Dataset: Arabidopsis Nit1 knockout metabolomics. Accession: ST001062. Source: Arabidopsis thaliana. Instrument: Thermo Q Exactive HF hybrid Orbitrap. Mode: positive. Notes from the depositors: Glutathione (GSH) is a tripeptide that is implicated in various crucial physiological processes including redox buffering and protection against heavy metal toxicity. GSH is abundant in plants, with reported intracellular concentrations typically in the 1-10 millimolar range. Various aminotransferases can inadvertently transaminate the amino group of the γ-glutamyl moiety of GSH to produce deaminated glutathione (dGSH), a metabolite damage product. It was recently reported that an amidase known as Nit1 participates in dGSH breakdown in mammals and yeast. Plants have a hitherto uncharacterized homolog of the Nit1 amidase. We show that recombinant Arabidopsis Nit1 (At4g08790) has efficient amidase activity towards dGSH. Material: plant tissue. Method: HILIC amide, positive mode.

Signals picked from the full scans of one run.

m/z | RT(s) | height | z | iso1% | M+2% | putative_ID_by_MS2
88.0758 | 463 | 2.5e7 | 1 | 4 | - |
249.0374 | 463 | 1.8e7 | 1 | 7 | 7 |
228.1081 | 463 | 1.7e7 | 1 | 7 | 2 | C7H18NO7+
134.0813 | 463 | 7.2e7 | 1 | 0 | 1 | C5H12NO3+
384.1156 | 463 | 1.5e7 | - | - | - | S-N6-succinyladenosine, C14H17N5O8 [M+H]+
135.0475 | 464 | 2.3e7 | 1 | 5 | 4 |
325.1399 | 464 | 1.5e7 | 1 | 18 | - | C15H21N2O6+
205.1186 | 466 | 1.1e7 | 1 | 9 | - |
245.0062 | 466 | 1.4e7 | 1 | 8 | 7 |
229.0322 | 466 | 1.2e7 | 1 | 8 | - | C7H10NaO7+
127.0503 | 468 | 5.8e7 | 1 | 5 | - |
122.0813 | 468 | 4.0e7 | 1 | 4 | 1 |
146.0636 | 469 | 7.0e7 | 1 | 0 | - | C6H12NOS+
220.1182 | 469 | 1.6e7 | 1 | 10 | - | C9H18NO5+
124.0395 | 470 | 2.1e7 | - | - | - |
270.0975 | 470 | 1.5e8 | 1 | 13 | 1 | C12H16NO6+
215.0933 | 470 | 1.2e7 | - | - | - |
256.0818 | 471 | 2.4e8 | 1 | 12 | 1 |
124.0395 | 471 | 6.2e7 | 1 | 6 | - |
292.1329 | 472 | 1.7e7 | 1 | 13 | 5 | C11H22N3O4S+
431.1852 | 472 | 1.6e7 | 1 | 21 | - |
233.0635 | 473 | 2.1e7 | 1 | 7 | 2 |
231.1165 | 473 | 1.2e7 | 1 | 15 | 1 |
244.1659 | 474 | 1.2e8 | 1 | 12 | 1 | C11H22N3O3+
242.1866 | 474 | 2.0e7 | 1 | 13 | 5 | C12H24N3O2+
314.1826 | 475 | 7.6e7 | 1 | 13 | 2 | C13H24N5O4+
220.1182 | 475 | 1.6e7 | 1 | 11 | - | C9H18NO5+
134.0813 | 475 | 1.1e7 | 1 | 6 | - | C5H12NO3+
161.0922 | 476 | 2.5e8 | 1 | 7 | 1 | C6H13N2O3+
144.0657 | 476 | 2.9e7 | 1 | 6 | - | C6H10NO3+
90.0551 | 477 | 2.7e7 | - | - | - |
189.1236 | 477 | 1.9e7 | 1 | 9 | - |
135.0956 | 477 | 3.8e8 | 1 | 0 | - |
136.0990 | 477 | 1.6e7 | 1 | 9 | - |
515.2604 | 477 | 1.0e7 | 1 | 30 | 7 |
252.1444 | 478 | 2.9e7 | 1 | 10 | 1 | C10H22NO6+
132.0656 | 478 | 8.5e7 | 1 | 0 | 1 |
90.0551 | 479 | 5.2e8 | 1 | 0 | - |
93.0739 | 479 | 5.2e7 | 1 | 3 | - |
91.0584 | 479 | 1.7e7 | 1 | 13 | - |
217.1298 | 479 | 6.6e7 | 1 | 9 | - |
90.0551 | 480 | 4.8e8 | 1 | 0 | - |
293.1347 | 480 | 2.5e7 | 1 | 12 | - | C11H21N2O7+
194.1026 | 480 | 1.7e7 | - | - | - |
198.0876 | 480 | 1.2e7 | 1 | 9 | 5 |
256.0818 | 481 | 1.1e7 | 1 | 13 | - |
176.0920 | 482 | 1.1e7 | 1 | 7 | - | C7H14NO4+
275.1241 | 482 | 1.3e7 | 1 | 12 | - | C11H19N2O6+
161.0922 | 483 | 8.6e7 | - | - | - |
148.0969 | 483 | 2.7e7 | 1 | 6 | - |
374.1661 | 483 | 1.0e7 | 1 | 14 | 4 | C13H28NO11+
307.1003 | 483 | 1.0e7 | 1 | 11 | - |
302.1449 | 484 | 1.5e7 | 1 | 9 | 3 | C10H24NO9+
305.1459 | 484 | 1.0e7 | - | - | - |
356.0772 | 485 | 1.1e7 | 1 | 12 | 14 | C11H22N3O4S3+
233.0924 | 485 | 1.2e7 | 1 | 14 | - | C12H13N2O3+
130.0500 | 485 | 1.1e7 | 1 | 5 | - |
191.1028 | 485 | 9.6e7 | 1 | 7 | 1 |
146.0635 | 485 | 6.4e7 | - | - | - | C6H12NOS+
129.0659 | 487 | 2.1e8 | 1 | 0 | - | C5H9N2O2+
130.0693 | 487 | 1.2e7 | 1 | 3 | - |
175.1079 | 488 | 5.7e8 | 1 | 8 | 1 |
120.0656 | 488 | 3.9e8 | 1 | 0 | 1 | C4H10NO3+
102.0551 | 488 | 5.8e7 | 1 | 4 | - |
74.0601 | 488 | 2.9e7 | 1 | 3 | - |
121.0690 | 488 | 1.8e7 | 1 | 2 | - |
206.1026 | 489 | 7.0e7 | 1 | 8 | 102 | C8H16NO5+
177.0871 | 489 | 1.1e7 | 1 | 7 | - |
210.0764 | 489 | 6.2e7 | 1 | 10 | 1 |
221.0957 | 489 | 3.4e7 | 1 | 9 | 4 | C8H17N2O3S+
205.1186 | 489 | 3.1e7 | 1 | 9 | - | C8H17N2O4+
203.1141 | 491 | 3.7e7 | 1 | 7 | 1 | C7H15N4O3+
244.0948 | 491 | 1.7e7 | 1 | 7 | - |
233.1135 | 492 | 3.7e7 | 1 | 10 | 1 |
134.0813 | 493 | 1.2e8 | 1 | 0 | 1 |
88.0758 | 493 | 1.1e7 | - | - | - |
146.0635 | 494 | 6.6e7 | - | - | - | C6H12NOS+
256.0817 | 496 | 4.6e8 | 1 | 12 | 1 |
124.0394 | 496 | 1.1e8 | 1 | 6 | - |
245.1611 | 496 | 1.5e7 | 1 | 11 | - | C10H21N4O3+
331.1503 | 496 | 1.3e7 | 1 | 14 | - | C14H23N2O7+
76.0394 | 496 | 1.2e8 | 1 | 3 | 1 |
175.1079 | 497 | 5.8e8 | 1 | 8 | 1 |
142.0976 | 497 | 1.2e8 | 1 | 7 | - |
115.0867 | 497 | 1.9e7 | 1 | 6 | - | C5H11N2O+
158.0813 | 497 | 1.6e7 | 1 | 10 | - |
76.0394 | 497 | 1.5e8 | 1 | 3 | - |
157.0973 | 497 | 2.5e7 | 1 | 8 | - | C7H13N2O2+
305.1347 | 498 | 8.3e7 | 1 | 13 | 2 | C12H21N2O7+
127.0391 | 499 | 2.5e7 | - | - | - | C6H7O3+
247.1291 | 499 | 3.0e7 | 1 | 10 | 1 |
418.1559 | 499 | 7.6e7 | 1 | 16 | 4 | C14H28NO13+
97.0285 | 499 | 2.2e7 | 1 | 6 | - | C5H5O2+
163.0602 | 499 | 1.2e7 | 1 | 6 | - |
360.1504 | 500 | 3.2e8 | 1 | 14 | 3 |
325.1132 | 500 | 3.7e7 | 1 | 13 | 3 |
145.0497 | 500 | 3.0e7 | 1 | 7 | - |
85.0285 | 500 | 2.7e7 | 1 | 5 | - |
180.0868 | 500 | 1.9e7 | 1 | 5 | - |
343.1239 | 500 | 1.5e7 | 1 | 14 | 5 |
365.1058 | 500 | 1.4e7 | - | - | - |
289.0921 | 500 | 1.2e7 | 1 | 11 | - | C12H17O8+
263.0876 | 500 | 1.1e7 | 1 | 9 | 7 | C9H15N2O7+
381.0797 | 500 | 1.0e7 | - | - | - |
226.0712 | 501 | 3.3e7 | 1 | 11 | 1 | C10H12NO5+
292.1328 | 501 | 3.3e7 | 1 | 13 | 4 | C11H22N3O4S+
194.0848 | 502 | 2.0e8 | 1 | 7 | 4 |
162.0762 | 502 | 4.7e7 | 1 | 6 | 1 |
568.1878 | 502 | 1.7e7 | 1 | 25 | 7 | C22H34NO16+
293.1169 | 503 | 1.0e7 | - | - | - |
256.1293 | 504 | 2.0e8 | 1 | 12 | 1 | C11H18N3O4+
332.1554 | 504 | 1.6e7 | 1 | 13 | 3 | C11H26NO10+
249.1084 | 504 | 1.1e7 | 1 | 9 | - | C9H17N2O6+
244.1295 | 505 | 2.0e7 | 1 | 10 | - | C10H18N3O4+
76.0394 | 505 | 1.0e7 | - | - | - |
191.1028 | 505 | 3.7e8 | 1 | 8 | 1 | C7H15N2O4+
174.0763 | 506 | 1.6e7 | 1 | 7 | - | C7H12NO4+
166.0534 | 506 | 1.3e7 | 1 | 6 | 5 | Methionine sulfoxide, C5H11NO3S [M+H]+
145.1449 | 506 | 6.4e8 | 1 | 6 | - | C6H17N4+
198.0892 | 506 | 2.0e7 | 1 | 7 | - |
128.1183 | 506 | 1.1e7 | 1 | 8 | - | C6H14N3+
147.0764 | 507 | 2.7e8 | - | - | - |
205.1185 | 507 | 1.9e7 | 1 | 9 | - | C8H17N2O4+
156.1497 | 508 | 2.0e7 | 1 | 9 | - | C8H18N3+
258.1103 | 509 | 3.0e9 | 1 | 9 | 1 |
515.2133 | 509 | 1.6e8 | 1 | 19 | 4 | C16H41N2O12P2+
64.5272 | 509 | 2.1e7 | - | - | - |
131.0533 | 509 | 5.1e7 | - | - | - |
64.5261 | 509 | 3.1e7 | - | - | - |
104.1071 | 509 | 2.4e7 | 1 | 6 | - | C5H14NO+
84.0445 | 510 | 1.6e8 | 1 | 6 | - |
101.0711 | 510 | 3.0e7 | - | - | - |
147.0765 | 511 | 3.2e9 | 1 | 6 | 1 |
130.0500 | 511 | 1.5e9 | 1 | 6 | 1 |
148.0739 | 511 | 2.6e7 | 1 | 7 | - |
152.1079 | 511 | 2.0e7 | - | - | - |
61.0399 | 513 | 1.0e7 | - | - | - |
177.0620 | 513 | 1.8e8 | 1 | 4 | 1 | C4H8N4O4 [M+H]+
134.0561 | 513 | 2.6e7 | 1 | 4 | - |
61.0399 | 513 | 2.3e7 | - | - | - |
279.1190 | 514 | 1.9e7 | 1 | 13 | - | C10H19N2O7+
106.0500 | 515 | 2.8e8 | 1 | 3 | 1 | C3H7NO3 [M+H]+
60.0447 | 515 | 2.1e7 | 1 | 3 | - |
88.0394 | 515 | 1.9e7 | - | - | - |
147.0765 | 516 | 8.9e8 | - | - | - |
198.0892 | 516 | 3.2e7 | 1 | 6 | - |
231.1454 | 516 | 1.2e7 | 1 | 11 | - |
146.0637 | 517 | 4.2e7 | - | - | - | C6H12NOS+
87.0554 | 517 | 5.8e7 | - | - | - |
265.1146 | 519 | 1.1e7 | - | - | - |
133.0608 | 519 | 2.1e9 | 1 | 0 | 1 |
87.0554 | 519 | 1.1e8 | 1 | 4 | - |
134.0641 | 519 | 9.7e7 | 1 | 2 | 1 |
116.0344 | 519 | 9.1e7 | 1 | 5 | 1 | C4H6NO3+
134.0580 | 519 | 1.5e7 | - | - | - |
74.0237 | 519 | 1.3e7 | - | - | - |
148.0605 | 521 | 2.1e9 | 1 | 6 | 1 | glutamic acid, C5H9NO4 [M+H]+
130.0500 | 521 | 5.3e8 | 1 | 5 | - |
147.0767 | 521 | 4.0e8 | - | - | - |
84.0445 | 521 | 1.4e8 | 1 | 5 | - |
102.0551 | 521 | 7.7e7 | 1 | 4 | - |
151.0794 | 521 | 4.3e7 | 1 | 6 | - |
286.0925 | 521 | 5.0e7 | 1 | 12 | 1 | C12H16NO7+
116.0344 | 521 | 1.9e7 | - | - | - | C4H6NO3+
159.0765 | 522 | 2.6e8 | 1 | 7 | 1 | C6H11N2O3+
113.0710 | 522 | 1.9e7 | - | - | - | C5H9N2O+
176.1031 | 523 | 7.7e8 | 1 | 7 | - |
214.1665 | 523 | 1.1e7 | 1 | 14 | - |
202.1916 | 523 | 6.4e7 | 1 | 11 | - |
351.1990 | 524 | 2.4e7 | 1 | 11 | - | C12H27N6O6+
188.1759 | 525 | 4.1e8 | 1 | 10 | - | N1-Acetylspermidine, C9H21N3O [M+H]+
291.1302 | 525 | 1.3e7 | 1 | 11 | - | C10H19N4O6+
216.0634 | 526 | 2.9e7 | 1 | 6 | - |
84.0445 | 526 | 1.5e7 | - | - | - |
244.2022 | 526 | 1.1e7 | 1 | 12 | - | C12H26N3O2+
147.0765 | 526 | 1.6e8 | - | - | - |
170.0925 | 526 | 7.3e7 | 1 | 7 | - |
146.0636 | 526 | 4.2e7 | - | - | - | C6H12NOS+
217.1549 | 526 | 3.1e7 | 1 | 11 | - | C10H21N2O3+
277.1873 | 526 | 1.2e7 | - | - | - | C11H25N4O4+
203.1505 | 527 | 1.8e8 | 1 | 8 | - | C8H19N4O2+
131.1291 | 528 | 3.5e9 | 1 | 7 | - |
131.1291 | 528 | 4.5e9 | 1 | 6 | - |
114.1027 | 528 | 3.1e8 | 1 | 5 | - |
132.1263 | 528 | 6.7e7 | - | - | - |
60.0559 | 528 | 1.4e7 | - | - | - |
485.1197 | 529 | 3.7e7 | 1 | 19 | 13 |
72.0809 | 529 | 3.1e7 | - | - | - |
66.0684 | 529 | 1.6e7 | - | - | - |
188.1760 | 530 | 2.9e8 | 1 | 10 | - |
178.0356 | 530 | 1.4e7 | - | - | - |
131.1214 | 530 | 1.3e7 | - | - | - |
132.1346 | 530 | 1.0e7 | - | - | - |
131.1389 | 531 | 1.0e7 | - | - | - |
203.1506 | 531 | 1.6e8 | 1 | 9 | - | C8H19N4O2+
131.1350 | 531 | 2.3e7 | - | - | - |
131.1368 | 531 | 1.3e7 | - | - | - |
324.2470 | 533 | 1.3e7 | 1 | 12 | - |
219.0978 | 537 | 2.5e7 | 1 | 9 | - |
258.1104 | 537 | 1.1e7 | 1 | 9 | - | C8H21NO6P+
